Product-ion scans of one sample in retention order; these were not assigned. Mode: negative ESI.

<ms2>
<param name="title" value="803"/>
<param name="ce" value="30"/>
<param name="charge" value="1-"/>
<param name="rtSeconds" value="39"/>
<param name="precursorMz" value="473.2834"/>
<mz_values>59.0138 129.0670 162.8443 192.1365 473.2829</mz_values>
<intensity_values>74 15 12 14 1000</intensity_values>
</ms2>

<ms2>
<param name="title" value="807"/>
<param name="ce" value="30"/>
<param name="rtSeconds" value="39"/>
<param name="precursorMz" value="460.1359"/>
<mz_values>56.6256 59.0137 61.9882 65.1298 87.7515 117.7453</mz_values>
<intensity_values>44 64 1000 42 43 42</intensity_values>
</ms2>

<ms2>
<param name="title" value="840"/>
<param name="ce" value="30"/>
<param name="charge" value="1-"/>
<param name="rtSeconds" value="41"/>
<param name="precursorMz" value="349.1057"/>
<mz_values>53.6199 59.0138 61.9884 100.3471 121.4078 171.3699</mz_values>
<intensity_values>411 1000 819 430 414 404</intensity_values>
</ms2>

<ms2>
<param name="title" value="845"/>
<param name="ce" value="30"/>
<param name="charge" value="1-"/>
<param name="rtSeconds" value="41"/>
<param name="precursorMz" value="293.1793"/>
<mz_values>59.0138 61.9882 92.9281 119.9471 293.1794</mz_values>
<intensity_values>429 288 192 343 1000</intensity_values>
</ms2>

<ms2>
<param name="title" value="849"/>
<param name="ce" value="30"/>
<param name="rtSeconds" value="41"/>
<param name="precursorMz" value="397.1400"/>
<mz_values>56.6050 121.6542 136.0405 277.1238</mz_values>
<intensity_values>213 197 1000 345</intensity_values>
</ms2>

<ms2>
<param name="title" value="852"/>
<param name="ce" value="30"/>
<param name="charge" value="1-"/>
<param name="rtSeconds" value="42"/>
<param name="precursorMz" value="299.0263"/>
<mz_values>59.0140 61.9883 99.0086 283.9951</mz_values>
<intensity_values>500 287 1000 927</intensity_values>
</ms2>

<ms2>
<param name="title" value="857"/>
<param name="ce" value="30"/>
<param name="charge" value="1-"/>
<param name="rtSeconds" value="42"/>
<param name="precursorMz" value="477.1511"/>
<mz_values>52.8955 59.0138 61.9881 79.8970 117.9188 136.0404 136.1767 147.1277 323.9391 447.9651</mz_values>
<intensity_values>260 1000 458 320 327 721 276 253 288 296</intensity_values>
</ms2>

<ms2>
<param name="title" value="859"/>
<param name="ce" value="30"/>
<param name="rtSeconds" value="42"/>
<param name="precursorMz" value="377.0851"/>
<mz_values>59.0138 61.9883 87.9546 157.9189 284.9726 286.0816 352.0070 358.9917</mz_values>
<intensity_values>617 622 325 333 485 295 353 1000</intensity_values>
</ms2>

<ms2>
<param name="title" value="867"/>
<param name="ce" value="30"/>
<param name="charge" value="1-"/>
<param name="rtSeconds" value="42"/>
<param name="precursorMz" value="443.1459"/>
<mz_values>58.3505 59.0138 59.3030 71.5506 87.2314 166.4911 393.0728</mz_values>
<intensity_values>436 1000 419 421 442 613 486</intensity_values>
</ms2>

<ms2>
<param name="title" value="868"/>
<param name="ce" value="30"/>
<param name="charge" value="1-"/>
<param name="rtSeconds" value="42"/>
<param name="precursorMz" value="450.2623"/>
<mz_values>61.9882 67.9201 119.5948 144.7955 450.2635</mz_values>
<intensity_values>1000 203 174 235 245</intensity_values>
</ms2>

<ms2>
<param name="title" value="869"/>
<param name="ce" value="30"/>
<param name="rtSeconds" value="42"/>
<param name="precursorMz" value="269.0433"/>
<mz_values>57.0347 59.0139 143.9597 257.2952 261.7421</mz_values>
<intensity_values>300 1000 309 334 312</intensity_values>
</ms2>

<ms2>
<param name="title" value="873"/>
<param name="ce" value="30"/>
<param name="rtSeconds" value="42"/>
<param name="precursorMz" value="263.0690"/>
<mz_values>59.0139 69.9729 87.0450 193.1236</mz_values>
<intensity_values>1000 431 891 911</intensity_values>
</ms2>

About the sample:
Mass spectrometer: Thermo Orbitrap ID-X Tribrid
Run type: pooled QC
Method: negative mode lipidomics, C18
This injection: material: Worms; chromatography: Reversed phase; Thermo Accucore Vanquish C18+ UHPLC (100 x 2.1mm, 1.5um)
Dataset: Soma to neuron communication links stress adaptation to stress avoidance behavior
